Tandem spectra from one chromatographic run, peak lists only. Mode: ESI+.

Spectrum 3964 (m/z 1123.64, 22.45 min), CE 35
idx,ProductMz,rel. int.
1,863.56,2
2,994.62,8
3,995.61,4
4,1037.68,3
5,1065.65,100
6,1066.61,59
7,1067.59,19
8,1095.58,3
9,1096.73,2
10,1105.68,21
11,1106.67,14
12,1107.75,4

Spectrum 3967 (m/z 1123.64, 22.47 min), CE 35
idx,ProductMz,rel. int.
1,863.56,3
2,898.56,2
3,994.50,9
4,995.52,4
5,1037.65,4
6,1065.63,100
7,1066.60,67
8,1067.62,19
9,1095.65,4
10,1096.63,2
11,1105.67,24
12,1106.63,14
13,1107.65,6

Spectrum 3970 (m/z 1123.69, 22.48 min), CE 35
idx,ProductMz,rel. int.
1,863.49,3
2,994.54,9
3,995.65,5
4,1037.70,2
5,1038.69,2
6,1061.61,2
7,1065.64,100
8,1066.62,69
9,1067.72,22
10,1095.58,3
11,1105.62,21
12,1106.63,16
13,1107.77,5

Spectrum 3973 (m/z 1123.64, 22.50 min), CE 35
idx,ProductMz,rel. int.
1,898.56,2
2,994.55,7
3,995.65,6
4,1037.60,3
5,1038.45,2
6,1065.60,100
7,1066.63,63
8,1067.70,17
9,1095.60,6
10,1096.67,2
11,1105.64,26
12,1106.62,15
13,1107.63,4

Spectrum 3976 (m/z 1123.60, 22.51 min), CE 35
idx,ProductMz,rel. int.
1,863.43,3
2,994.57,8
3,995.56,4
4,1037.60,4
5,1065.56,100
6,1066.60,58
7,1067.67,18
8,1095.61,3
9,1105.64,23
10,1106.64,14
11,1107.66,4

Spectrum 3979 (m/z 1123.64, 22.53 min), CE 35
idx,ProductMz,rel. int.
1,863.52,2
2,994.57,7
3,995.59,4
4,1037.78,4
5,1065.62,100
6,1066.63,58
7,1067.62,17
8,1095.67,3
9,1096.67,2
10,1105.65,26
11,1106.65,14
12,1107.67,6

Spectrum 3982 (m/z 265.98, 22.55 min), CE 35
idx,ProductMz,rel. int.
1,249.06,100

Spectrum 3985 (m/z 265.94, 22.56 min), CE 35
idx,ProductMz,rel. int.
1,249.00,100

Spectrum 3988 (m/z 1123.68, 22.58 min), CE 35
idx,ProductMz,rel. int.
1,863.43,3
2,898.53,2
3,994.51,8
4,995.53,6
5,1037.65,4
6,1038.59,4
7,1065.60,100
8,1066.62,62
9,1067.67,23
10,1095.75,3
11,1096.78,2
12,1105.63,24
13,1106.69,14
14,1107.61,4

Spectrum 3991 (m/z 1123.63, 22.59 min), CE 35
idx,ProductMz,rel. int.
1,863.48,3
2,898.62,2
3,994.59,8
4,995.62,5
5,1037.59,3
6,1065.63,100
7,1066.64,62
8,1067.63,17
9,1095.62,4
10,1096.64,2
11,1105.68,23
12,1106.64,14
13,1107.65,5

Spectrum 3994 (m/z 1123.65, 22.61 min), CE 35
idx,ProductMz,rel. int.
1,863.40,2
2,898.61,2
3,994.61,6
4,995.59,5
5,1037.61,3
6,1038.67,3
7,1065.62,100
8,1066.62,54
9,1067.71,20
10,1095.59,3
11,1105.63,22
12,1106.65,15
13,1107.71,5

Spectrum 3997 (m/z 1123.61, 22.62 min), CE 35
idx,ProductMz,rel. int.
1,863.46,3
2,994.61,7
3,995.57,5
4,1037.63,3
5,1065.58,100
6,1066.65,67
7,1067.75,16
8,1095.64,3
9,1105.58,20
10,1106.62,14
11,1107.71,5

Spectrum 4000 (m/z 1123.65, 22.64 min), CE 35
idx,ProductMz,rel. int.
1,863.46,3
2,994.55,8
3,995.62,4
4,1037.67,3
5,1038.63,2
6,1065.61,100
7,1066.65,58
8,1067.61,21
9,1095.64,3
10,1105.68,25
11,1106.71,17
12,1107.74,5

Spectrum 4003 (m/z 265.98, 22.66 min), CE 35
idx,ProductMz,rel. int.
1,249.01,100

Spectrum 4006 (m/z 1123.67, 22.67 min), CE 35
idx,ProductMz,rel. int.
1,863.46,3
2,898.56,2
3,994.59,5
4,995.61,5
5,1037.68,3
6,1038.67,2
7,1065.64,100
8,1066.66,60
9,1067.77,18
10,1095.59,4
11,1105.69,25
12,1106.72,13
13,1107.78,4

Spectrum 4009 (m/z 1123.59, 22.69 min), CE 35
idx,ProductMz,rel. int.
1,863.34,2
2,994.64,7
3,995.64,6
4,1037.67,3
5,1061.74,3
6,1065.62,100
7,1066.63,64
8,1067.65,17
9,1095.57,3
10,1105.60,25
11,1106.68,14
12,1107.70,6

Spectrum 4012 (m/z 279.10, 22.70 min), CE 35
idx,ProductMz,rel. int.
1,85.01,2
2,145.02,17
3,162.89,40
4,180.05,91
5,181.07,5
6,234.83,13
7,262.03,100
8,263.21,8

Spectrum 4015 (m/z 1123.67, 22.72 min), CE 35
idx,ProductMz,rel. int.
1,994.64,8
2,995.61,5
3,1037.62,2
4,1038.56,3
5,1065.57,100
6,1066.62,68
7,1067.62,21
8,1095.59,4
9,1096.53,2
10,1105.64,22
11,1106.66,18
12,1107.71,5

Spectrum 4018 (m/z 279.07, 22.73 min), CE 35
idx,ProductMz,rel. int.
1,85.05,2
2,127.02,2
3,144.95,17
4,162.37,5
5,162.99,35
6,180.04,86
7,181.12,2
8,234.85,14
9,262.07,100
10,263.22,7

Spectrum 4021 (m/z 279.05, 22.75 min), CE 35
idx,ProductMz,rel. int.
1,85.05,2
2,127.08,2
3,145.02,18
4,162.95,39
5,180.05,89
6,181.15,4
7,234.77,11
8,262.06,100
9,263.09,10

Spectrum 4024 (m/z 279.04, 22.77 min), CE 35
idx,ProductMz,rel. int.
1,144.94,16
2,162.32,4
3,162.93,42
4,180.09,87
5,181.17,3
6,234.85,15
7,262.06,100
8,263.20,8

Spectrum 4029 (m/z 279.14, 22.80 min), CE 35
idx,ProductMz,rel. int.
1,84.99,2
2,145.04,17
3,162.96,38
4,180.08,82
5,181.14,4
6,234.85,16
7,262.10,100
8,263.19,11

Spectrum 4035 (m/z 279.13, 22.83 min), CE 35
idx,ProductMz,rel. int.
1,84.93,2
2,127.08,3
3,144.91,16
4,162.86,37
5,180.05,85
6,181.14,4
7,234.77,17
8,262.06,100
9,263.15,11

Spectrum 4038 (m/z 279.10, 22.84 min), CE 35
idx,ProductMz,rel. int.
1,127.00,2
2,144.95,16
3,162.85,39
4,180.03,76
5,181.07,4
6,234.84,14
7,262.07,100
8,263.10,8

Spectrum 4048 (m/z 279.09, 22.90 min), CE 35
idx,ProductMz,rel. int.
1,144.96,17
2,162.24,3
3,162.94,36
4,180.05,85
5,181.14,4
6,234.82,16
7,262.05,100
8,263.14,10

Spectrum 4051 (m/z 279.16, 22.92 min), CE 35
idx,ProductMz,rel. int.
1,126.92,3
2,145.08,15
3,163.00,35
4,164.06,2
5,180.04,73
6,181.12,3
7,234.83,12
8,262.10,100
9,263.16,8

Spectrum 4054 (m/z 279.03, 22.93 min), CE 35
idx,ProductMz,rel. int.
1,85.02,3
2,127.12,2
3,145.01,12
4,162.89,38
5,180.06,90
6,181.10,4
7,234.86,13
8,262.08,100
9,263.12,9

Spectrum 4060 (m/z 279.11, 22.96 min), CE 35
idx,ProductMz,rel. int.
1,126.95,2
2,144.98,18
3,162.90,41
4,163.95,3
5,179.98,88
6,181.06,4
7,234.80,17
8,262.04,100
9,263.13,12

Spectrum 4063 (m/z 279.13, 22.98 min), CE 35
idx,ProductMz,rel. int.
1,84.98,2
2,145.01,18
3,162.97,41
4,180.01,85
5,181.13,6
6,234.84,16
7,262.06,100
8,263.20,10

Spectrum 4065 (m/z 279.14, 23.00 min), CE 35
idx,ProductMz,rel. int.
1,85.05,3
2,126.97,3
3,145.00,19
4,162.92,44
5,180.07,96
6,181.14,4
7,234.79,17
8,261.52,14
9,262.19,100
10,263.25,11

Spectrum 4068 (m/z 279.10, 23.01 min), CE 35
idx,ProductMz,rel. int.
1,85.01,3
2,127.13,2
3,145.01,13
4,162.28,4
5,162.93,36
6,164.03,2
7,180.06,78
8,181.14,3
9,234.82,15
10,262.06,100
11,263.15,9

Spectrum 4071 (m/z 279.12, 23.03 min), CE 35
idx,ProductMz,rel. int.
1,85.00,2
2,145.11,19
3,162.88,44
4,180.01,96
5,181.08,5
6,234.78,14
7,261.47,12
8,262.13,100
9,263.31,10

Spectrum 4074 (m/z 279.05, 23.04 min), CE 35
idx,ProductMz,rel. int.
1,97.92,3
2,127.05,4
3,145.06,22
4,162.83,44
5,163.98,2
6,180.08,92
7,181.12,5
8,234.73,17
9,261.47,15
10,262.10,100
11,263.16,12

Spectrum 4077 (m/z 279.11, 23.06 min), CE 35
idx,ProductMz,rel. int.
1,145.02,17
2,162.86,38
3,180.06,83
4,181.10,5
5,234.80,17
6,262.07,100
7,263.15,8

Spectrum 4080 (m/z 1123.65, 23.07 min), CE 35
idx,ProductMz,rel. int.
1,994.57,7
2,995.67,4
3,1037.59,3
4,1038.64,2
5,1065.60,100
6,1066.62,67
7,1067.73,19
8,1095.48,4
9,1105.62,21
10,1106.67,13
11,1107.78,6

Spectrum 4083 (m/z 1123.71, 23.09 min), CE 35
idx,ProductMz,rel. int.
1,994.64,7
2,995.61,4
3,1037.65,4
4,1065.62,100
5,1066.65,65
6,1067.61,20
7,1095.59,4
8,1096.65,3
9,1105.64,22
10,1106.67,18
11,1107.75,6

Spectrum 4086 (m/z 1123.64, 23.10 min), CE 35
idx,ProductMz,rel. int.
1,863.42,3
2,994.58,8
3,995.58,4
4,1037.64,4
5,1038.65,3
6,1065.64,100
7,1066.65,58
8,1067.73,19
9,1095.66,3
10,1096.65,2
11,1105.65,23
12,1106.69,15
13,1107.80,5

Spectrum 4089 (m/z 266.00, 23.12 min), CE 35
idx,ProductMz,rel. int.
1,249.14,100

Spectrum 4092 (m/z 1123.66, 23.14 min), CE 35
idx,ProductMz,rel. int.
1,863.55,3
2,994.56,8
3,995.56,5
4,1037.59,4
5,1038.60,3
6,1065.59,100
7,1066.62,60
8,1067.71,18
9,1095.63,4
10,1096.68,3
11,1105.60,22
12,1106.65,16
13,1107.76,4

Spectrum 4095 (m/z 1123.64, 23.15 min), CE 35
idx,ProductMz,rel. int.
1,863.36,3
2,898.64,2
3,994.49,6
4,995.48,4
5,1037.60,3
6,1038.69,2
7,1065.57,100
8,1066.60,66
9,1067.63,19
10,1095.61,4
11,1096.72,3
12,1105.61,20
13,1106.63,16
14,1107.74,4

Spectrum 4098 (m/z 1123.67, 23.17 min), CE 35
idx,ProductMz,rel. int.
1,898.54,2
2,994.55,11
3,995.68,3
4,1037.54,4
5,1038.68,5
6,1065.60,100
7,1066.60,60
8,1067.65,18
9,1095.61,4
10,1096.73,3
11,1105.65,25
12,1106.66,14
13,1107.75,5

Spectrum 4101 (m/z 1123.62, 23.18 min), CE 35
idx,ProductMz,rel. int.
1,994.56,8
2,995.56,5
3,1037.63,4
4,1038.55,3
5,1065.57,100
6,1066.61,65
7,1067.71,18
8,1095.58,4
9,1105.65,25
10,1106.68,14
11,1107.69,5

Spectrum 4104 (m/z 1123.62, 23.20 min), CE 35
idx,ProductMz,rel. int.
1,994.59,8
2,995.59,4
3,1037.58,2
4,1038.54,2
5,1065.60,100
6,1066.62,64
7,1067.60,17
8,1095.66,4
9,1105.65,25
10,1106.66,17
11,1107.84,5

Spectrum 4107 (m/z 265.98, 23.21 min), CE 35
idx,ProductMz,rel. int.
1,249.01,100

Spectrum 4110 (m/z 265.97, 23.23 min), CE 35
idx,ProductMz,rel. int.
1,249.01,100

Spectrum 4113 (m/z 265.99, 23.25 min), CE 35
idx,ProductMz,rel. int.
1,249.09,100

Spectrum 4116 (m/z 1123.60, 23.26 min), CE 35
idx,ProductMz,rel. int.
1,863.47,2
2,994.61,7
3,995.68,4
4,1037.65,3
5,1065.63,100
6,1066.64,62
7,1067.62,17
8,1095.64,4
9,1105.67,24
10,1106.64,16
11,1107.74,5

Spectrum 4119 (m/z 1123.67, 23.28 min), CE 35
idx,ProductMz,rel. int.
1,863.52,2
2,994.54,6
3,995.60,4
4,1037.60,3
5,1038.69,3
6,1065.64,100
7,1066.63,64
8,1067.65,19
9,1095.71,3
10,1105.67,23
11,1106.64,15
12,1107.80,6

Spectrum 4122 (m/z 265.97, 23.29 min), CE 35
idx,ProductMz,rel. int.
1,249.05,100

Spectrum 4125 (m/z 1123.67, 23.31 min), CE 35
idx,ProductMz,rel. int.
1,863.37,2
2,994.55,6
3,995.59,5
4,1037.65,3
5,1038.60,2
6,1065.66,100
7,1066.63,58
8,1067.66,21
9,1095.63,4
10,1105.67,23
11,1106.71,20
12,1107.79,5

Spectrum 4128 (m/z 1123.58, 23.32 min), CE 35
idx,ProductMz,rel. int.
1,864.57,2
2,994.55,8
3,995.49,4
4,1037.65,4
5,1038.69,3
6,1065.59,100
7,1066.61,64
8,1067.69,17
9,1095.57,3
10,1096.64,3
11,1105.64,26
12,1106.64,16
13,1107.77,4

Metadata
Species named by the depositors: Lotus japonicus
Acquired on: LTQ-FT (Thermo Fisher Scientific)
Sample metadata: tissue: stem; ecotype: MG-20; organism: Lotus japonicus
Data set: Metabolic profiling of flavonoids in Lotus japonicus
